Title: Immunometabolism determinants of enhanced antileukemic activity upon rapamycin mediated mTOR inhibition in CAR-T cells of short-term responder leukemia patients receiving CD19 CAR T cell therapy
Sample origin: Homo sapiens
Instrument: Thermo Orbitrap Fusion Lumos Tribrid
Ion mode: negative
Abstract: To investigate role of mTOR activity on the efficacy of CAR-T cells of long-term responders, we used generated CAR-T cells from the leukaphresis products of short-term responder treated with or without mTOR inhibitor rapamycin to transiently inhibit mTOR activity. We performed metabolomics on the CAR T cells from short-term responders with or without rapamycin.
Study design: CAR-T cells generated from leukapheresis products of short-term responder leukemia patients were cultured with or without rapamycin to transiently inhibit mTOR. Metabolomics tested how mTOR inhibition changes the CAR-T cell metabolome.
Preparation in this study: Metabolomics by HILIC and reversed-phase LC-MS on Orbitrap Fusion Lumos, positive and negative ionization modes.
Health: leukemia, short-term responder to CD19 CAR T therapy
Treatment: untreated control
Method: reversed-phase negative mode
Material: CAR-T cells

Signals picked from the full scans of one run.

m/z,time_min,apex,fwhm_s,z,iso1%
157.863,2.40,2.7e5,39,-,-
159.860,2.40,1.6e5,45,-,-
132.923,2.40,1.6e5,61,-,-
115.921,2.41,4.1e5,50,-,-
275.010,2.41,1.7e5,5,-,-
276.017,2.41,1.7e5,6,-,-
284.025,2.41,1.4e5,6,-,-
173.926,2.43,2.4e5,81,-,-
129.936,2.43,2.0e5,76,-,-
275.880,2.44,1.1e5,166,-,-
170.871,2.44,9.7e4,172,-,-
665.184,2.46,1.7e5,13,1,22
233.931,2.47,2.9e5,173,1,6
197.902,2.49,2.4e5,81,-,-
342.825,2.49,1.1e5,48,-,-
352.854,2.50,4.9e5,105,-,-
227.894,2.50,3.4e5,81,-,-
261.851,2.50,3.0e5,64,-,-
192.929,2.50,1.9e5,147,-,-
420.841,2.50,1.8e5,153,-,-
209.927,2.50,1.2e5,172,-,-
309.857,2.50,9.5e4,65,-,-
136.910,2.50,8.6e4,172,-,-
130.051,2.51,1.7e5,6,-,-
188.908,2.51,1.3e5,173,-,-
241.883,2.51,1.3e5,59,-,-
194.924,2.53,8.0e4,167,-,-
303.914,2.54,1.2e5,170,-,-
329.839,2.55,7.7e4,72,-,-
229.874,2.58,1.7e5,170,-,-
275.010,2.62,1.5e5,6,-,-
276.017,2.63,2.1e5,5,1,9
284.025,2.64,1.8e5,6,-,-
118.927,2.67,1.3e5,6,-,-
180.900,2.67,1.6e5,172,-,-
321.049,2.70,4.6e5,9,1,12
118.927,2.73,1.1e5,7,-,-
236.929,2.76,2.0e5,171,-,-
307.856,2.77,1.9e5,168,-,-
231.932,2.77,1.6e5,409,1,14
237.930,2.77,7.9e4,169,-,-
218.067,2.78,2.7e5,6,1,9
356.831,2.78,7.6e4,166,-,-
161.046,2.80,1.6e5,8,1,8
205.936,2.81,8.3e4,170,-,-
239.903,2.82,3.5e5,171,-,-
285.909,2.98,2.2e5,172,-,-
282.084,2.98,1.5e5,7,1,11
281.950,3.07,1.1e5,7,-,-
235.944,3.08,1.1e5,8,-,-
335.061,3.13,2.1e5,7,1,11
411.996,3.13,1.5e5,7,-,-
118.927,3.20,8.8e4,9,-,-
371.901,3.28,1.1e5,169,-,-
315.864,3.37,1.3e5,172,-,-
146.939,3.51,4.9e5,176,-,-
118.927,3.55,7.8e4,7,-,-
257.914,3.63,1.3e5,172,-,-
118.927,3.76,7.6e4,14,-,-
102.949,4.23,1.1e5,175,-,-
258.916,4.24,1.1e5,171,-,-
242.943,4.46,9.6e4,158,-,-
209.060,4.76,8.0e4,12,-,-
178.978,4.80,1.4e5,172,-,-
248.919,4.93,1.5e5,150,-,-
334.911,5.01,7.6e4,131,-,-
300.977,5.18,1.4e5,18,1,10
378.993,5.19,9.6e4,19,1,13
313.006,5.21,1.1e5,17,-,-
359.980,5.22,8.4e4,19,-,-
237.091,5.23,1.2e5,2,-,-
368.996,5.24,1.2e5,16,1,19
293.014,5.24,1.1e5,14,-,-
363.020,5.24,8.9e4,16,-,-
309.998,5.25,4.8e5,17,-,-
423.052,5.25,1.1e5,10,1,23
544.067,5.25,1.0e5,14,1,28
664.145,5.26,1.7e5,8,1,32
318.017,5.26,1.0e5,14,-,-
312.009,5.26,8.2e4,16,-,-
439.090,5.26,6.8e5,8,1,21
353.139,5.26,4.7e5,9,1,18
295.033,5.26,4.1e5,13,1,11
123.946,5.26,2.4e5,15,-,-
499.069,5.26,2.1e5,11,1,23
301.050,5.26,1.8e5,13,1,11
148.049,5.26,1.7e5,9,-,-
279.055,5.26,1.7e5,14,1,18
291.019,5.26,1.6e5,14,1,13
715.232,5.26,1.6e5,6,-,-
103.920,5.26,1.6e5,13,-,-
355.116,5.26,1.5e5,9,-,-
415.110,5.26,1.5e5,9,1,17
420.046,5.26,1.5e5,13,-,-
223.034,5.26,1.4e5,13,-,-
507.077,5.26,1.4e5,10,1,27
141.913,5.26,1.2e5,14,-,-
164.072,5.26,1.1e5,9,-,-
619.145,5.26,1.0e5,8,1,33
506.161,5.26,1.0e5,7,1,33
